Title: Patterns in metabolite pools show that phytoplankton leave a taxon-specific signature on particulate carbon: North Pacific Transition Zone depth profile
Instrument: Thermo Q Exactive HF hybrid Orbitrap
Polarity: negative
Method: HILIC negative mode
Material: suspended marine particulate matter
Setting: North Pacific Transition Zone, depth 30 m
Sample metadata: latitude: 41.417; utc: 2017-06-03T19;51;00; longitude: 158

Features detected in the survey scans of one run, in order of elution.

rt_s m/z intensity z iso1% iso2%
675 163.062 1.5e5 - - -
675 134.035 1.5e5 - - -
675 61.036 1.4e5 - - -
675 118.040 1.4e5 - - -
675 107.043 1.3e5 - - -
675 120.056 1.3e5 - - -
675 130.040 1.2e5 - - -
675 190.039 9.1e4 - - -
675 110.035 9.1e4 - - -
675 184.061 6.5e4 - - -
675 222.791 6.1e4 - - -
676 140.918 2.3e5 - - -
676 404.559 9.2e4 - - -
677 60.870 4.4e5 - - -
677 90.970 3.3e5 - - -
677 99.969 3.0e5 - - -
677 180.813 1.7e5 - - -
677 213.784 1.4e5 - - -
677 157.015 8.3e4 - - -
677 151.039 7.2e4 - - -
678 146.045 1.5e5 - - -
678 192.088 1.1e5 - - -
678 68.013 8.9e4 - - -
678 100.960 6.3e4 - - -
679 167.057 9.3e4 - - -
679 123.055 8.2e4 - - -
679 95.024 7.8e4 - - -
679 284.268 6.9e4 - - -
679 179.056 6.3e4 - - -
680 61.027 1.6e5 - - -
681 165.040 5.9e5 - - -
681 173.828 1.9e5 - - -
681 116.906 1.5e5 - - -
681 60.974 1.2e5 - - -
681 85.028 1.1e5 - - -
681 173.045 8.7e4 - - -
681 138.019 8.4e4 - - -
681 215.781 8.0e4 - - -
681 95.979 7.2e4 - - -
682 249.977 2.6e5 - - -
682 60.957 2.1e5 - - -
682 135.944 9.5e4 - - -
682 112.985 3.6e5 - - -
682 143.034 9.8e4 - - -
682 208.934 9.8e4 - - -
682 215.056 9.3e4 - - -
682 249.971 9.2e4 - - -
683 60.967 6.5e5 - - -
683 61.017 3.6e5 - - -
683 211.083 2.0e5 - - -
683 336.098 1.7e5 - - -
683 466.124 1.3e5 - - -
683 61.008 1.1e5 - - -
684 171.831 6.1e5 - - -
684 259.042 1.3e5 - - -
684 211.038 1.1e5 - - -
684 222.791 5.8e4 - - -
685 125.010 4.2e5 - - -
685 101.035 1.1e5 - - -
685 293.007 6.7e4 - - -
686 335.096 2.8e5 - - -
687 273.000 7.8e4 - - -
688 61.003 2.7e5 - - -
688 125.006 1.9e5 - - -
688 499.053 1.7e5 - - -
688 259.094 1.2e5 - - -
688 521.034 1.1e5 - - -
688 225.796 1.1e5 - - -
688 411.985 1.0e5 - - -
689 346.056 5.1e5 - - -
689 175.061 3.4e5 - - -
689 126.011 1.4e5 - - -
689 161.045 1.3e5 - - -
689 471.072 7.2e4 - - -
690 138.032 2.8e5 - - -
691 227.563 1.5e5 - - -
691 131.035 1.4e5 - - -
691 130.050 9.5e4 - - -
691 107.024 9.2e4 - - -
691 123.055 8.9e4 - - -
692 107.035 6.0e5 - - -
692 132.056 4.4e5 - - -
692 79.956 4.3e5 - - -
692 128.032 3.4e5 - - -
692 136.891 2.5e5 - - -
692 148.051 1.7e5 - - -
692 245.115 1.6e5 - - -
692 163.062 1.5e5 - - -
692 122.035 1.4e5 - - -
692 118.040 1.3e5 - - -
692 171.067 1.1e5 - - -
692 64.000 9.7e4 - - -
692 256.237 9.6e4 - - -
692 237.062 8.1e4 - - -
693 60.870 5.3e5 - - -
693 101.023 2.8e5 - - -
693 60.974 1.3e5 - - -
693 160.896 6.9e4 - - -
694 301.105 1.7e5 - - -
694 61.010 1.0e5 - - -
695 88.003 9.5e4 - - -
695 94.924 7.0e4 - - -
695 193.017 3.8e5 - - -
695 332.049 2.9e5 - - -
695 140.071 8.9e4 - - -
696 143.107 2.1e5 - - -
696 105.045 9.2e4 - - -
696 270.077 7.8e4 - - -
696 226.054 6.6e4 - - -
697 145.013 2.5e5 - - -
697 330.062 1.5e5 - - -
699 60.870 5.8e5 - - -
699 191.056 4.0e5 - - -
699 352.146 3.5e5 - - -
699 329.125 7.5e4 - - -
699 331.073 7.2e4 - - -
700 388.123 5.6e5 - - -
700 477.162 2.7e5 - - -
700 61.036 2.5e5 - - -
700 288.120 7.7e4 - - -
701 435.074 3.9e5 - - -
701 433.076 3.0e5 - - -
701 127.050 2.5e5 - - -
701 128.034 2.3e5 - - -
701 499.219 2.0e5 - - -
701 203.020 1.1e5 - - -
701 126.935 7.1e4 - - -
702 166.029 2.4e5 - - -
702 390.120 1.5e5 - - -
702 60.974 1.3e5 - - -
702 112.998 1.0e5 - - -
702 100.960 7.8e4 - - -
702 213.073 6.7e4 - - -
703 61.027 2.6e5 - - -
703 399.155 8.2e4 - - -
703 95.979 7.2e4 - - -
704 377.087 2.9e5 - - -
704 241.012 2.8e5 - - -
704 267.073 1.5e5 - - -
704 181.038 1.1e5 - - -
704 199.805 9.5e4 - - -
705 321.050 4.0e5 - - -
705 64.000 1.3e5 - - -
705 60.975 1.0e5 - - -
705 86.024 8.4e4 - - -
706 60.948 2.8e5 - - -
706 171.139 1.3e5 - - -
707 269.115 1.4e5 - - -
707 243.135 1.3e5 - - -
707 202.083 1.1e5 - - -
707 389.074 1.1e5 - - -
707 379.083 9.8e4 - - -
707 350.868 9.2e4 - - -
708 287.125 5.9e5 1 19 -
708 113.035 1.4e5 - - -
708 225.125 9.1e4 - - -
708 225.796 6.9e4 - - -
709 145.051 5.7e5 - - -
709 132.056 5.5e5 - - -
709 92.024 3.8e5 - - -
709 68.013 3.3e5 - - -
709 91.029 3.2e5 - - -
709 148.051 3.0e5 - - -
709 159.066 2.1e5 - - -
709 122.035 2.0e5 - - -
709 81.045 2.0e5 - - -
709 150.067 1.3e5 - - -
709 187.061 1.0e5 - - -
709 143.034 9.8e4 - - -
709 189.004 9.5e4 - - -
709 189.077 9.0e4 - - -
710 194.997 2.5e5 - - -
710 60.957 2.3e5 - - -
710 353.097 1.3e5 - - -
710 155.001 9.1e4 - - -
711 71.013 1.0e5 - - -
711 173.828 8.9e4 - - -
711 143.071 8.5e4 - - -
712 243.000 1.7e5 - - -
712 124.051 1.7e5 - - -
712 114.019 1.2e5 - - -
712 61.010 1.1e5 - - -
712 185.045 9.3e4 - - -
712 130.086 7.3e4 - - -
713 132.056 4.8e5 - - -
713 91.029 3.7e5 - - -
713 163.062 3.0e5 - - -
713 134.035 2.9e5 - - -
713 136.051 2.8e5 - - -
713 95.024 2.6e5 - - -
713 120.056 2.2e5 - - -
713 186.078 1.4e5 - - -
713 98.024 1.2e5 - - -
714 60.974 1.5e5 - - -
714 88.003 9.4e4 - - -
714 61.027 2.6e5 - - -
714 72.992 1.1e5 - - -
715 539.140 9.4e4 - - -
716 60.870 5.0e5 - - -
716 129.018 2.1e5 - - -
716 85.028 1.2e5 - - -
717 213.784 8.1e4 - - -
718 413.108 1.6e5 - - -
718 64.000 9.7e4 - - -
718 179.002 8.0e4 - - -
718 168.050 7.9e4 - - -
719 184.007 1.1e5 - - -
721 142.916 2.2e5 - - -
721 135.944 9.3e4 - - -
722 61.036 2.2e5 - - -
722 249.970 1.3e5 - - -
722 224.013 1.1e5 - - -
723 92.927 2.9e5 - - -
723 72.942 2.3e5 - - -
723 94.924 1.9e5 - - -
723 74.961 1.8e5 - - -
723 227.563 1.5e5 - - -
724 109.040 6.4e5 - - -
724 92.024 2.4e5 - - -
724 82.029 2.3e5 - - -
724 157.050 2.1e5 - - -
724 136.051 1.8e5 - - -
724 121.051 1.8e5 - - -
724 167.057 1.6e5 - - -
724 101.035 1.3e5 - - -
725 61.002 4.1e5 - - -
725 61.017 3.3e5 - - -
725 60.957 2.6e5 - - -
726 102.055 1.3e5 - - -
726 157.015 9.6e4 - - -
727 146.045 6.5e5 - - -
727 120.056 1.6e5 - - -
727 130.040 1.4e5 - - -
727 175.061 1.4e5 - - -
727 208.934 1.3e5 - - -
727 105.045 1.0e5 - - -
727 100.960 9.2e4 - - -
728 189.040 8.7e4 - - -
728 184.007 7.9e4 - - -
728 286.070 1.4e5 - - -
729 135.029 4.0e5 - - -
729 274.997 1.5e5 - - -
729 272.999 1.5e5 - - -
729 71.013 1.0e5 - - -
729 143.071 8.5e4 - - -
730 60.870 5.2e5 - - -
730 193.071 5.2e5 - - -
730 61.027 2.5e5 - - -
730 61.010 1.1e5 - - -
731 170.996 2.0e5 - - -
731 88.003 1.1e5 - - -
731 272.008 9.6e4 - - -
732 116.928 3.0e5 - - -
732 267.073 2.8e5 - - -
732 377.086 2.2e5 - - -
732 244.142 2.0e5 - - -
733 196.028 1.5e5 - - -
734 539.139 9.8e4 - - -
735 108.937 1.4e5 - - -
735 61.037 1.0e5 - - -
735 161.045 8.9e4 - - -
735 151.039 7.4e4 - - -
736 132.056 3.5e5 - - -
736 241.012 2.0e5 - - -
737 245.034 1.7e5 - - -
737 60.980 1.6e5 - - -
738 80.974 1.4e5 - - -
738 173.045 1.1e5 - - -
739 174.088 2.1e5 - - -
739 158.008 1.1e5 - - -
740 61.002 5.1e5 - - -
740 131.082 2.1e5 - - -
740 216.135 2.0e5 - - -
740 227.560 2.0e5 - - -
740 134.046 1.1e5 - - -
740 288.120 8.0e4 - - -
741 226.054 1.1e5 - - -
741 138.859 8.8e4 - - -
742 61.017 5.0e5 - - -
742 60.870 4.2e5 - - -
742 86.024 1.3e5 - - -
742 83.024 5.8e5 - - -
742 109.040 5.4e5 - - -
742 145.051 2.8e5 - - -
742 92.024 2.6e5 - - -
743 368.038 1.4e5 - - -
743 156.943 8.3e4 - - -
744 171.831 2.8e5 - - -
744 101.035 1.3e5 - - -
744 135.944 1.1e5 - - -
745 169.833 4.9e5 - - -
745 167.836 4.2e5 - - -
745 61.009 1.7e5 - - -
745 60.975 1.6e5 - - -
745 213.784 9.0e4 - - -
745 173.828 7.5e4 - - -
746 60.957 3.1e5 - - -
747 188.056 6.4e5 - - -
747 132.056 4.5e5 - - -
747 61.036 2.6e5 - - -
747 171.067 1.8e5 - - -
747 130.040 1.8e5 - - -
747 150.067 1.7e5 - - -
747 118.040 1.6e5 - - -
748 283.265 3.0e5 - - -
748 71.013 2.3e5 - - -
748 164.071 1.2e5 - - -
749 391.123 5.1e5 - - -
749 227.563 1.7e5 - - -
750 60.870 5.4e5 - - -
750 243.001 4.2e5 - - -
750 161.045 1.6e5 - - -
751 272.055 2.9e5 - - -
751 388.124 2.5e5 - - -
751 267.073 2.1e5 - - -
752 352.147 3.1e5 - - -
752 433.076 2.8e5 - - -
753 671.213 5.9e5 - - -
753 127.896 3.3e5 - - -
753 435.074 2.8e5 - - -
753 486.091 1.8e5 - - -
753 329.125 1.2e5 - - -
753 202.003 9.5e4 - - -
754 204.004 2.0e5 - - -
754 293.100 1.8e5 - - -
755 315.082 4.5e5 - - -
755 170.996 1.4e5 - - -
755 357.135 1.3e5 - - -
755 123.055 1.1e5 - - -
755 157.015 1.0e5 - - -
755 88.987 9.8e4 - - -
755 337.064 1.1e5 - - -
757 61.998 1.5e5 - - -
757 195.051 8.1e4 - - -
758 168.027 2.5e5 - - -
758 244.060 2.5e5 - - -
758 218.035 2.5e5 - - -
758 117.018 1.4e5 - - -
759 168.043 1.9e5 - - -
759 213.073 9.6e4 - - -
760 61.027 2.7e5 - - -
761 61.017 5.8e5 - - -
761 85.028 8.7e4 - - -
762 415.147 2.8e5 - - -
762 160.061 2.3e5 - - -
763 273.039 4.3e5 - - -
763 169.833 4.0e5 - - -
763 167.836 3.6e5 - - -
763 171.831 2.4e5 - - -
763 451.123 2.4e5 - - -
763 134.035 1.3e5 - - -
763 156.943 1.0e5 - - -
764 429.126 7.1e4 - - -
765 92.927 1.2e5 - - -
765 91.039 1.1e5 - - -
765 108.937 8.4e4 - - -
766 182.058 1.5e5 - - -
766 118.040 1.4e5 - - -
767 227.560 1.9e5 - - -
767 60.974 1.6e5 - - -
767 187.987 1.3e5 - - -
768 136.051 2.3e5 - - -
768 92.024 2.2e5 - - -
768 61.010 1.5e5 - - -
768 86.024 1.5e5 - - -
768 72.992 1.1e5 - - -
768 120.056 1.1e5 - - -
769 343.119 1.5e5 - - -
769 88.987 1.1e5 - - -
769 211.971 1.1e5 - - -
770 287.050 6.2e5 - - -
770 97.972 5.0e5 - - -
771 217.083 2.6e5 - - -
771 114.019 1.4e5 - - -
772 60.957 2.4e5 - - -
772 115.003 2.0e5 - - -
772 116.906 1.4e5 - - -
772 100.970 1.3e5 - - -
772 135.944 9.2e4 - - -
773 154.012 2.7e5 - - -
773 71.013 1.3e5 - - -
773 78.958 1.2e5 - - -
774 107.035 5.6e5 - - -
774 131.034 2.1e5 - - -
774 213.073 1.0e5 - - -
774 194.004 9.7e4 - - -
775 189.989 1.4e5 - - -
775 248.055 1.3e5 - - -
775 98.024 1.2e5 - - -
775 211.001 1.0e5 - - -
776 60.957 3.2e5 - - -
776 60.979 1.5e5 - - -
776 85.028 1.0e5 - - -
777 161.045 1.7e5 - - -
777 237.125 1.3e5 - - -
777 273.157 1.1e5 - - -
777 82.040 1.1e5 - - -
778 110.984 1.1e5 - - -
779 97.972 4.5e5 - - -
779 167.057 1.2e5 - - -
